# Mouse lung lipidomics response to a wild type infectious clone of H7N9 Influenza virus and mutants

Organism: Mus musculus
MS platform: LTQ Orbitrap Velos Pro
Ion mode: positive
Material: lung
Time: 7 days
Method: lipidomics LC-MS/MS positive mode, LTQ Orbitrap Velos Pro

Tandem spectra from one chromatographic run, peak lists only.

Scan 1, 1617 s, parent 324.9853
153.1422,4
181.1252,6
191.2015,4
193.1941,7
207.1349,3
223.2491,4
233.2783,5
241.2526,3
253.2991,3
255.2296,4
265.1810,4
266.2583,7
267.2293,7
268.8581,4
279.2103,20
280.2954,5
283.1606,4
284.0334,3
293.1792,7
306.3588,14
307.2836,100
308.2869,7

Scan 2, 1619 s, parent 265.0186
121.0614,5
123.1151,9
127.0796,4
131.1525,5
137.1634,4
149.0852,12
151.1954,5
153.1444,4
159.1653,4
167.1941,7
177.1640,6
181.1584,8
189.1912,5
191.1886,10
205.1984,8
219.2000,11
219.8737,4
223.2666,7
229.2659,21
237.2349,5
247.1702,100
248.0844,11

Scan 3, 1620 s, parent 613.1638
283.0509,10
313.2463,7
339.2642,7
355.0690,31
356.0105,66
357.1129,100
358.1171,70
373.1201,7
431.3276,8
532.5853,7
536.5294,8
549.6016,12
550.5129,12
553.4295,18
555.1953,11
568.3762,9
570.6784,10
578.7770,9
580.2662,9
594.4591,22
595.5207,35
596.4154,23

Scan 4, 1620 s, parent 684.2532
149.0442,27
167.0546,5
184.0724,4
207.0342,3
221.0831,38
223.0636,4
225.0418,29
239.0935,15
239.9611,2
266.9993,5
281.0498,11
285.0078,20
299.0599,19
341.0160,65
355.0677,63
359.0267,100
398.3890,3
400.9837,15
404.1959,3
418.9929,8
429.0865,35
475.0000,5

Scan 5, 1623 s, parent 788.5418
183.9562,29
602.3763,1
603.5790,100
604.5162,3
647.6216,4
650.5757,4
690.5300,1
711.6006,4
752.5599,1
770.5527,50
771.5326,2

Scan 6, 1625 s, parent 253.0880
97.1331,4
100.1197,3
123.1450,5
125.0513,2
137.0800,3
153.1255,4
160.9916,3
163.1430,3
169.0207,5
175.1051,2
177.1004,3
179.0951,5
193.0345,26
194.9716,57
197.0754,6
207.1996,7
209.1858,2
210.9737,75
217.0903,31
221.1502,2
235.1502,100
236.1753,4

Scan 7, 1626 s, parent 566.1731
223.1095,13
253.1541,6
281.0974,24
296.9979,19
299.0675,21
371.0325,11
372.1893,14
425.3075,10
461.2744,12
463.2949,7
465.4530,6
485.4379,6
503.3358,40
506.5297,10
508.3762,9
521.1024,100
521.8428,7
529.4888,6
530.4290,6
547.7678,27
548.4811,56
549.4557,39

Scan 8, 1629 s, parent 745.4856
184.0378,10
203.1824,6
219.1133,100
449.1087,5
461.3104,6
463.3941,5
559.5053,9
560.5320,7
569.5581,5
604.6455,20
615.6614,9
616.4744,6
647.6427,21
660.4084,7
669.9342,5
672.4135,19
685.5648,18
687.3799,11
700.7118,8
703.0869,5
727.7336,52
728.5146,26

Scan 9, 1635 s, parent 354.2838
103.0695,100
175.1221,69
267.0193,9
294.2001,1
309.2394,3
337.2606,28

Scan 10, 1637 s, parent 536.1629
100.1117,5
147.0647,4
149.0441,59
167.0544,14
221.0829,12
223.0620,9
225.0413,4
239.0936,6
281.0497,70
283.0276,2
299.0602,100
326.9638,7
341.0164,10
344.9746,26
355.0677,2
359.0265,15
415.0346,36
417.8546,1

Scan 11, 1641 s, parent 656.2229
206.9800,9
223.0081,25
265.1496,1
281.1207,2
297.0772,4
355.0631,42
371.0354,100
371.7012,5
389.0551,3
429.0938,4
445.1430,40
519.2441,1
577.0587,2
593.0864,23
610.7868,1
638.4499,2
639.5297,1

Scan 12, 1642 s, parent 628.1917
223.0255,24
341.2429,100
342.2974,21
355.1497,13
371.0457,49
389.1516,7
415.2654,7
433.2204,7
445.2047,27
453.4837,9
505.4213,8
546.5297,8
547.5162,12
564.5205,7
565.4952,27
569.5349,7
570.4071,10
582.4479,7
593.1269,20
609.4921,17
610.4968,34
611.4397,28

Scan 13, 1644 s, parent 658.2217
207.0218,11
223.0481,22
224.0130,7
225.0383,12
267.1753,13
355.0689,27
356.1670,15
357.1465,36
371.0802,53
372.1132,45
373.1168,100
392.4224,17
431.1827,7
445.1159,19
446.1361,12
447.1472,49
517.4120,7
594.5349,6
595.3113,29
639.6023,7
640.5642,18
641.5076,13

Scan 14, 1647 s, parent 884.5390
109.0306,3
120.0032,4
142.1544,4
184.0722,77
208.9489,3
258.2753,3
340.2039,4
350.3205,4
370.7209,4
436.6841,4
513.2319,16
626.6868,5
764.4267,3
777.6625,3
777.7093,3
797.5012,100

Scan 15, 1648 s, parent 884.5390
477.2907,4
483.2685,8
509.3333,10
578.9601,3
600.3611,4
651.6570,3
681.6133,8
699.6450,14
717.0156,3
786.5566,3
796.4473,3
797.6189,100
798.5753,3
803.5433,3
821.5938,3
824.9692,4
826.6802,6
848.5762,7
849.5071,3
852.6498,3
866.6077,38
867.5081,6

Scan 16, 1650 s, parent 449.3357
109.1248,5
281.2386,7
290.2131,5
291.2453,9
313.3399,6
319.1939,6
329.3074,5
335.3241,7
337.2383,7
351.3024,6
386.2823,11
389.3306,25
391.3243,12
392.3728,6
393.2057,10
403.4025,6
404.3195,16
413.4186,18
417.4708,7
431.3639,100
432.3858,25
433.1853,25

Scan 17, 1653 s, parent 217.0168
81.0295,3
111.1456,16
115.0304,14
129.0091,18
133.0567,5
135.0991,3
143.1115,5
147.0758,4
155.0219,62
157.0077,100
157.9148,9
159.0789,5
161.0913,3
172.1935,8
173.0718,56
175.0396,3
176.0329,39
183.2290,4
185.1580,4
188.9499,3
199.0626,85
200.0053,5

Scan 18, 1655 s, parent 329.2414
123.0526,2
174.9625,10
176.9955,4
183.0987,2
187.1947,2
195.0289,4
197.1248,6
239.0482,2
245.0656,2
250.9286,47
251.9858,3
252.9356,100
255.1373,12
265.1107,2
268.2919,19
269.2797,4
283.2709,3
284.0812,10
285.0559,3
293.1912,2
311.1176,33
312.1552,7

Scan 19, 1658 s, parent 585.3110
194.9373,100
353.1798,9
373.1594,12
381.3939,8
445.2820,9
471.1920,10
480.3934,10
495.3589,18
503.4462,11
504.5954,17
509.3615,18
522.4341,47
525.4092,24
527.4526,30
528.3951,9
539.5068,16
540.4031,22
550.3232,9
551.4724,10
566.8171,19
567.5555,80
568.5096,17

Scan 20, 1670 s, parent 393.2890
113.1206,32
114.1301,25
148.9594,77
149.9924,63
150.9778,39
154.9669,15
167.1195,11
168.0147,15
168.9771,11
239.2826,3
261.2251,5
262.1340,12
263.0471,15
279.1308,18
280.1592,72
281.1325,100
333.3679,4
335.3342,5
357.2918,3
375.3662,22
376.3127,3
393.2939,3

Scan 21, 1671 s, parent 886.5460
108.0821,5
111.0892,6
130.0741,7
133.0865,6
184.0722,100
209.8306,8
360.0947,6
360.1253,5
388.4345,6
506.5397,7
701.5337,12
764.5150,6
799.5107,39
807.7773,9

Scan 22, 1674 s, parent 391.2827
113.0893,30
148.9529,100
167.0027,22
232.9991,3
261.0081,18
279.1022,98
289.1857,1

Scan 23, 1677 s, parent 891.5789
91.0534,5
120.9656,12
124.9989,5
150.1393,3
158.0507,3
184.0722,100
185.0761,8
195.0019,7
201.0518,3
219.1726,15
323.9981,3
385.2694,9
386.2744,12
407.2537,7
408.2576,6
494.6530,3
506.2348,6
608.4694,3
619.7006,3
743.1331,3
760.6117,3
761.0676,3

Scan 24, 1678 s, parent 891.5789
407.3534,8
408.2910,9
409.2707,9
468.3033,6
505.3002,68
506.2383,96
507.2727,100
524.3743,11
525.5508,10
552.4362,6
622.5311,7
623.5142,13
652.4518,14
653.4454,25
667.6132,10
706.8068,14
804.7709,10
831.9231,6
845.6388,9
861.6671,16
873.6385,67
874.6765,8

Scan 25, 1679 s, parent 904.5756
341.3826,13
353.3906,11
521.4475,14
575.3219,10
599.6432,17
605.6191,15
620.4182,13
644.6238,15
662.3884,12
719.6655,20
774.5090,10
817.5509,71
818.5720,20
819.4340,15
844.4603,25
845.5288,61
856.5587,11
865.5111,12
868.5312,22
872.4948,17
886.6245,100
887.7708,29

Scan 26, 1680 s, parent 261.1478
129.1387,76
136.9231,41
187.1431,100
222.8406,41
243.1419,37

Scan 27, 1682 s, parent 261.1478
99.0291,3
109.0675,3
135.0382,4
142.1457,4
149.0130,4
151.1370,19
159.1105,9
165.1320,3
174.1608,3
175.0753,10
187.2072,17
201.1173,10
203.2240,21
205.2088,10
216.1872,7
217.2241,7
219.1411,19
220.0256,24
227.2081,5
229.2829,8
243.2310,100
244.1663,15

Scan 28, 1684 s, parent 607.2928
216.9496,16
267.3106,2
323.1987,4
413.2981,100
477.3442,1
544.4800,1
547.3840,1
551.4398,2
588.6776,2
589.5736,6
590.4766,1

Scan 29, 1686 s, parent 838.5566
184.0735,2
620.4060,1
651.6534,2
652.7526,6
653.5863,100
654.4917,2
697.5753,3
700.5181,4
740.6139,13
751.5177,1
778.7881,4
779.6787,3
780.7240,2
795.5785,1
802.6180,2
820.5836,16
821.5234,2
838.5458,3

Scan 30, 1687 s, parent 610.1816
100.1116,2
149.0441,19
167.0546,5
184.0722,3
221.0832,30
225.0419,3
239.0938,13
266.9973,6
268.9774,2
281.0498,17
283.2616,1
285.0082,36
299.0603,20
326.9623,2
339.0391,1
341.0193,1
344.9745,5
355.0682,100
400.9833,13
415.0345,9
418.9938,8
425.3235,3
